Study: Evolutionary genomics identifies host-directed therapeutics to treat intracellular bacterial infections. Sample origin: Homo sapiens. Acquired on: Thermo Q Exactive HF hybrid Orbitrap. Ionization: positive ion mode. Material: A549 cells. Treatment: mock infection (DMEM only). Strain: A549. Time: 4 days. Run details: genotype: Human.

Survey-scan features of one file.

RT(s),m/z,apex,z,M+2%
94,104.0705,5.9e5,-,-
94,129.7424,4.8e5,-,-
94,170.9850,3.6e5,-,-
94,308.8576,2.8e5,-,-
94,140.9913,2.6e5,-,-
95,140.0536,3.8e5,-,-
95,134.0809,2.7e5,-,-
95,121.0396,2.7e6,-,-
95,201.9909,2.3e5,-,-
95,182.9618,2.3e5,-,-
95,152.0999,2.2e5,-,-
96,228.1957,3.6e5,-,-
96,141.0656,3.4e5,-,-
96,90.5070,2.7e5,-,-
96,130.0863,2.6e5,-,-
96,99.0138,4.4e5,-,-
97,77.9989,2.5e5,-,-
97,111.5217,2.4e5,-,-
97,92.0369,2.3e5,-,-
97,537.5346,2.3e5,-,-
98,111.0202,1.8e6,-,-
98,72.0444,3.7e5,-,-
98,219.1742,2.6e5,-,-
98,333.0198,4.0e5,-,-
99,328.0411,6.5e5,-,-
99,182.0221,3.2e5,-,-
99,322.9910,2.9e5,-,-
99,73.0760,2.7e5,-,-
99,103.9556,5.6e5,-,-
99,192.1381,3.8e5,-,-
99,206.1021,2.5e5,-,-
99,137.9876,2.3e5,-,-
99,61.0398,1.1e6,-,-
99,129.7423,7.7e5,-,-
99,75.0553,3.0e5,-,-
99,130.1240,2.9e5,-,-
100,110.5217,8.1e5,-,-
100,296.1350,1.7e6,-,-
101,121.0397,2.2e6,-,-
101,235.1802,4.4e5,-,-
101,87.0553,6.6e5,-,-
101,240.1804,5.1e5,-,-
101,86.0965,4.8e5,-,-
101,170.9609,3.9e5,-,-
101,256.0265,3.9e5,-,-
101,213.1525,3.1e5,-,-
101,324.2740,3.1e5,-,-
101,199.1804,3.1e5,-,-
101,230.0846,2.9e5,-,-
101,130.1678,2.4e6,-,-
102,116.0819,5.7e5,-,-
102,217.1046,3.5e5,-,-
102,212.1490,2.4e6,-,-
102,299.9123,1.8e6,-,-
102,116.1069,3.0e5,-,-
102,184.9891,2.6e5,-,-
103,297.9170,2.9e5,-,-
103,276.8966,3.2e5,-,-
103,107.0703,2.6e5,-,-
103,73.0889,4.1e5,-,-
104,77.0389,3.9e5,-,-
104,130.1407,6.5e5,-,-
104,198.1768,3.2e5,-,-
105,130.1695,2.5e6,-,-
105,335.8762,4.8e5,-,-
105,169.0688,3.6e5,-,-
105,226.2163,3.2e5,-,-
105,224.2007,2.5e5,-,-
106,239.1487,1.4e6,-,-
106,128.9507,8.2e5,-,-
106,200.9791,7.7e5,-,-
106,243.0020,7.7e5,-,-
106,197.9799,1.5e6,-,-
106,301.9128,5.1e5,-,-
106,215.0874,4.5e5,-,-
106,97.5144,3.9e5,-,-
106,325.3210,3.7e5,-,-
107,198.9784,8.2e5,-,-
107,362.8953,4.9e5,-,-
107,203.9710,1.7e6,-,-
107,256.1753,1.2e6,-,-
107,171.9929,1.2e6,-,-
107,300.2015,8.0e5,-,-
107,201.1959,2.6e5,-,-
107,169.9771,1.5e6,-,-
108,73.0889,4.6e5,-,-
108,217.9859,3.3e5,-,-
109,130.5773,9.7e5,-,-
109,147.9836,3.6e5,-,-
109,92.0369,3.1e5,-,-
109,176.9592,5.8e5,-,-
109,130.1303,2.5e6,-,-
109,158.9487,1.6e6,-,-
109,316.9025,1.3e6,-,-
109,130.1454,5.1e5,-,-
110,274.2737,9.1e5,-,-
110,130.1368,5.0e5,-,-
110,149.0233,4.0e5,-,-
110,72.0444,3.3e5,-,-
110,197.1672,2.9e5,-,-
